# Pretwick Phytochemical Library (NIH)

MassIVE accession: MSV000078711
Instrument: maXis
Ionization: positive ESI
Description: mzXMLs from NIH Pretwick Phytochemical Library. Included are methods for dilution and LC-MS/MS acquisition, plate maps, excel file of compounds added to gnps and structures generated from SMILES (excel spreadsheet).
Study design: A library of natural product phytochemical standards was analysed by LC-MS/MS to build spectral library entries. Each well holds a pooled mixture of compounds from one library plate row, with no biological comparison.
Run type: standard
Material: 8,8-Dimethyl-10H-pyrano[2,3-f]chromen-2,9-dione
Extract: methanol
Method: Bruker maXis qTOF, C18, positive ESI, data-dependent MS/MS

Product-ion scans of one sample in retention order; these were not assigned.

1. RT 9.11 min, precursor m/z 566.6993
HIGH (>30%): 226.951, 158.962
MID (5-30%): 564.371, 267.259, 500.960, 508.480, 227.959, 376.147, 230.924, 564.689, 122.092, 259.135, 436.754, 297.293, 211.099, 225.040, 210.108, 242.929, 371.187, 162.936, 563.384, 533.358, 565.140, 246.894, 158.829, 432.224, 521.329, 525.067, 362.932, 375.186, 327.096, 369.192, 564.599, 228.959, 343.177, 563.432

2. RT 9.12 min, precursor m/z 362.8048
HIGH (>30%): 158.965, 226.954, 345.171, 306.053, 319.210, 361.114, 173.003, 288.681, 360.366, 129.987, 269.303
MID (5-30%): 111.117, 268.292, 175.035, 161.104, 229.089, 249.110
LOW (<5%): 200.063

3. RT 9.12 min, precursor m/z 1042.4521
HIGH (>30%): 226.951, 362.925, 430.915, 158.962, 294.940, 498.912, 227.953
MID (5-30%): 431.926, 363.926, 702.853, 314.205, 360.906, 491.225, 516.618, 243.938, 431.103, 502.881, 422.862, 150.869, 566.147, 566.888, 362.742, 437.191, 559.875, 336.927, 602.334, 299.911, 390.152, 377.975, 410.870, 488.881, 634.864, 973.708, 427.067, 685.442, 716.378

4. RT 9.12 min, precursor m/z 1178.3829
HIGH (>30%): 226.952, 430.916, 362.930, 498.898, 634.874, 702.870, 566.891, 159.975, 158.962, 431.215, 466.209, 563.063, 135.006, 337.153, 389.256, 560.851, 699.449, 533.262
MID (5-30%): 216.933, 546.702, 567.905, 578.603, 770.960, 1136.717, 702.479, 447.455, 703.872, 395.892, 379.117, 413.327, 434.901, 527.400, 562.327, 198.244, 242.924, 499.907

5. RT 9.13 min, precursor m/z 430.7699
HIGH (>30%): 311.294, 158.963, 226.948, 121.104, 104.061
MID (5-30%): 158.110, 168.989, 224.965, 184.889, 312.290, 193.052, 428.326, 204.110, 308.222, 309.895, 190.244, 324.003, 313.017, 283.269, 312.663
LOW (<5%): 225.950

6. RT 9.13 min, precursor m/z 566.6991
HIGH (>30%): 226.952, 158.963
MID (5-30%): 563.370, 397.287, 104.999, 113.133, 159.964, 227.963, 158.989, 532.324, 532.365, 161.898, 126.089, 548.755, 136.079, 208.964, 533.376, 481.266, 564.613, 198.954, 342.344, 493.260, 156.953, 450.968, 565.125, 230.921, 382.881, 161.210, 448.242, 563.313, 563.549, 157.932, 230.981, 118.068
LOW (<5%): 564.378, 226.763

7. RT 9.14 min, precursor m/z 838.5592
HIGH (>30%): 226.951, 362.925
MID (5-30%): 158.964, 430.912, 294.942, 498.909, 431.915, 130.169, 363.919, 449.211, 515.352, 238.077, 365.933, 371.154, 770.926, 310.101, 422.870, 225.046, 357.135, 437.177, 499.935, 177.150, 390.765, 129.049, 215.073, 447.336, 834.613, 332.891, 791.810, 207.129, 295.943, 442.906, 466.222, 287.192, 364.927, 435.187

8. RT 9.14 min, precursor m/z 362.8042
HIGH (>30%): 158.965, 198.129, 159.969, 154.081, 320.228, 226.958, 227.957, 184.086, 226.787, 361.201, 337.157
MID (5-30%): 114.090, 357.421

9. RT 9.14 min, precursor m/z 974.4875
HIGH (>30%): 226.951, 430.911, 362.925
MID (5-30%): 158.963, 245.071, 319.238, 366.928, 801.544, 972.699, 498.893, 216.930, 430.970, 749.448, 270.814, 363.930, 402.190, 228.949, 390.116, 272.796, 378.148, 861.587, 448.709, 801.528, 277.112, 388.835, 802.552, 970.666, 222.070, 485.129, 490.915, 537.406, 256.174, 434.220, 703.940, 303.083, 320.908

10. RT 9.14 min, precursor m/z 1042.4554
HIGH (>30%): 226.953, 430.910, 362.927, 158.964
MID (5-30%): 702.858, 498.902, 973.684, 378.141, 565.095, 368.859, 784.039, 447.917, 217.097, 474.934, 470.931, 285.928, 578.344, 261.112, 270.984, 685.428, 342.204, 363.930, 787.805, 366.901, 420.868, 706.842, 292.964, 634.853, 216.921, 375.255, 431.909, 624.315, 634.898, 635.083, 1035.009, 466.179

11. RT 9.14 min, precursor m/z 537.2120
HIGH (>30%): 200.946, 281.056, 226.910, 129.989, 226.949, 319.783, 394.721, 191.994, 158.959, 225.037, 197.981, 105.966, 303.142, 171.078, 189.195, 188.003, 267.122, 367.900, 370.210, 469.330, 270.915, 469.299, 468.179, 385.268, 377.750, 535.405
MID (5-30%): 301.208, 290.853

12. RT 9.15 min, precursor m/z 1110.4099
HIGH (>30%): 226.952, 362.923, 430.913
MID (5-30%): 158.960, 424.127, 498.904, 298.908, 294.939, 363.937, 567.881, 394.784, 566.890, 473.534, 322.965, 659.152, 1012.624, 359.354, 434.867, 463.497, 110.014, 378.903, 469.916, 688.474, 229.987, 282.332, 413.322, 557.903, 702.841, 432.973, 591.373, 707.864, 715.328, 768.744, 471.095, 529.394, 702.872

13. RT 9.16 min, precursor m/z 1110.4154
HIGH (>30%): 226.950, 362.923, 430.912, 129.985, 498.899, 446.091, 224.047, 566.891, 363.926, 470.342, 702.852
MID (5-30%): 778.810, 356.387, 437.178, 465.165, 431.359, 158.961, 431.905, 483.290, 243.944, 419.378, 577.325, 633.084, 227.951, 453.749, 508.157, 567.881, 242.926, 945.281, 293.947, 477.262, 487.377, 565.124, 634.869, 1053.739, 160.070

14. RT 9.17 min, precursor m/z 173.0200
HIGH (>30%): 160.098, 154.057
MID (5-30%): 157.087, 158.092, 145.076, 146.082, 130.067, 159.087, 141.069, 118.081
LOW (<5%): 167.181

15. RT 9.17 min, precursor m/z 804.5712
HIGH (>30%): 226.952, 242.929, 159.975, 227.957, 357.154, 660.830, 399.190, 576.384, 478.903, 447.366, 161.061, 493.101, 262.901, 561.487, 665.463, 304.155, 362.926, 736.386, 309.121, 709.348
MID (5-30%): 430.908, 470.814, 516.342, 441.316, 604.558, 708.908, 733.300, 733.483, 385.179, 422.833, 465.208, 265.962, 372.166, 745.819, 393.986, 735.279

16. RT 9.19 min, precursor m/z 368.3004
HIGH (>30%): 324.321, 324.358, 340.839
MID (5-30%): 352.262, 326.332
LOW (<5%): 353.220

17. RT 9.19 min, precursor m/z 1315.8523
HIGH (>30%): 226.946, 158.961, 430.918, 414.735, 108.947, 432.939, 667.306, 476.983, 636.809, 886.777, 322.868, 379.973, 1071.761, 362.929
MID (5-30%): 664.789, 216.915, 716.552, 439.156, 575.427, 634.872, 712.397, 873.745, 378.903, 837.120, 553.998, 770.864, 853.723, 702.841, 1150.749, 566.884, 444.889, 782.785, 354.313, 972.675, 1156.352, 1195.754

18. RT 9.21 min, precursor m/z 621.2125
HIGH (>30%): 347.181, 141.168, 554.391, 226.958, 333.057, 289.151, 333.082, 363.314, 315.052, 601.331, 312.288, 447.318, 310.314, 362.957, 230.932, 387.168, 463.277, 349.789, 601.994, 619.316, 578.333, 300.168, 338.158, 311.304, 265.978, 224.082, 346.791, 299.014, 378.151, 619.490, 256.865, 316.056, 619.385, 236.920, 617.609, 619.435

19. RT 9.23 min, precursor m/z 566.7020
HIGH (>30%): 226.952, 563.371, 158.965, 542.654, 164.027, 542.950, 297.272, 257.146, 565.118, 430.152, 171.135, 545.240, 564.355
MID (5-30%): 196.901, 452.769, 564.390, 362.923, 328.854, 371.927, 548.204, 129.996
LOW (<5%): 475.129

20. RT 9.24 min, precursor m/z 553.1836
HIGH (>30%): 298.345, 527.947, 551.625, 463.247, 529.301, 383.968, 551.375, 289.212, 342.841, 217.074, 248.980, 550.629
MID (5-30%): 545.956, 551.340, 300.700, 548.857, 294.140

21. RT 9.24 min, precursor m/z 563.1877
HIGH (>30%): 282.272, 226.955, 434.929, 336.794, 109.105, 281.299, 374.761, 226.217, 309.169, 561.382, 549.127, 464.375
MID (5-30%): 324.336, 279.157, 289.906, 432.057, 552.429, 357.142
LOW (<5%): 299.298

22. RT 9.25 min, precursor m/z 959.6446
HIGH (>30%): 226.955, 174.937, 536.852, 317.002, 867.961, 216.925, 674.220, 346.870, 224.217, 294.944, 336.916, 264.934, 594.825, 178.015, 254.885, 456.084, 465.767, 388.843, 458.826, 622.656, 338.913, 357.146, 470.940, 698.733, 959.642, 488.159, 822.473
MID (5-30%): 423.455, 795.691, 441.270, 556.776, 609.285, 838.827, 467.801, 827.029, 549.870

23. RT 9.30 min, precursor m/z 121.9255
HIGH (>30%): 106.062, 107.071
MID (5-30%): 103.769, 114.247

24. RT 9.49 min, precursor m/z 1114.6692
HIGH (>30%): 194.035
MID (5-30%): 196.034, 916.376, 195.042, 214.915, 154.103, 204.019, 193.991, 896.096, 847.571, 186.943, 748.565, 847.976, 732.733, 316.839, 192.018, 784.602, 931.513, 135.970, 139.897
LOW (<5%): 428.169, 425.320, 483.999

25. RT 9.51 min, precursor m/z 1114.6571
HIGH (>30%): 194.034, 196.030
MID (5-30%): 195.036, 174.046, 117.964, 132.876, 126.145, 192.018, 898.516, 693.098, 736.973, 176.018, 171.860, 194.082, 983.998, 860.459, 874.163, 965.395, 204.033, 193.039, 977.398, 197.049, 927.708, 195.248, 1084.066
LOW (<5%): 893.267, 154.185, 194.215, 1018.242, 481.506

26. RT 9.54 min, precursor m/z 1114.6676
HIGH (>30%): 194.034, 196.033
MID (5-30%): 397.680, 195.035, 202.006, 133.114, 150.996, 149.117, 147.157, 933.471, 174.004, 119.058, 158.964, 176.026, 208.990, 117.834, 188.979, 1002.416, 350.904, 197.030, 204.025, 165.925, 194.088, 621.718, 834.613, 192.014, 202.031, 811.421, 848.557, 194.815, 193.913, 791.637
LOW (<5%): 190.000, 772.170, 194.135, 984.587

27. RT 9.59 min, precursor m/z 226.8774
HIGH (>30%): 168.922, 101.948, 117.934, 97.970, 105.936, 119.965, 144.925, 118.943, 164.895, 98.972, 141.950, 142.952, 166.962, 103.055, 116.946, 167.917, 146.935, 155.056, 196.106, 212.874, 100.929, 209.105, 99.968, 96.083, 113.965, 148.963, 143.999, 199.114, 156.975, 100.952, 128.947, 116.974, 223.871
MID (5-30%): 127.975, 124.940, 106.025

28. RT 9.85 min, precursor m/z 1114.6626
HIGH (>30%): 194.032, 196.035, 771.307, 132.988, 972.366
MID (5-30%): 135.004, 688.819, 836.183, 990.785, 197.030, 847.467, 892.644, 903.613, 178.028, 123.935, 971.869, 688.751, 1074.906, 1001.401, 870.584, 196.223, 198.031, 973.378, 971.578, 688.877, 785.919, 969.569
LOW (<5%): 347.831

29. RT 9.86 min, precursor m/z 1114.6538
HIGH (>30%): 194.032, 197.037, 148.978, 196.037, 709.867, 204.007, 574.259, 647.710, 770.595, 590.846, 319.922, 882.623
MID (5-30%): 761.709, 713.903, 926.594, 833.665, 892.062, 943.996, 879.475, 956.426, 649.637, 918.663, 1022.968, 932.316, 663.688, 840.892
LOW (<5%): 478.890, 797.270

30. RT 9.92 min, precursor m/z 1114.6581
HIGH (>30%): 194.035, 213.988, 622.934, 197.038, 1020.919, 486.770, 195.044, 196.034
MID (5-30%): 204.030, 441.893, 943.989, 821.742, 697.754, 188.147, 926.569, 795.640, 107.969
LOW (<5%): 369.142, 706.916, 920.735

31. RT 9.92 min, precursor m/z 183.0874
HIGH (>30%): 97.969, 113.963, 116.931, 118.956, 136.949
MID (5-30%): 161.896, 102.889, 98.960, 163.862

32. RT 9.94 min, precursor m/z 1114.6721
HIGH (>30%): 196.031, 194.031, 95.870, 130.958, 866.595, 618.595, 173.923, 872.940, 198.107
MID (5-30%): 923.875, 908.958, 1021.943, 938.226, 699.727, 892.507, 1050.962, 741.807, 972.595, 867.105, 926.866, 804.642, 192.017
LOW (<5%): 391.672, 579.589

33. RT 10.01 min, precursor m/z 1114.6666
HIGH (>30%): 194.033
MID (5-30%): 283.195, 177.147, 196.034, 516.889, 987.436, 491.378, 466.376, 866.595, 185.113, 811.629, 993.938, 195.046, 852.666, 876.631, 1022.929, 198.045
LOW (<5%): 962.503
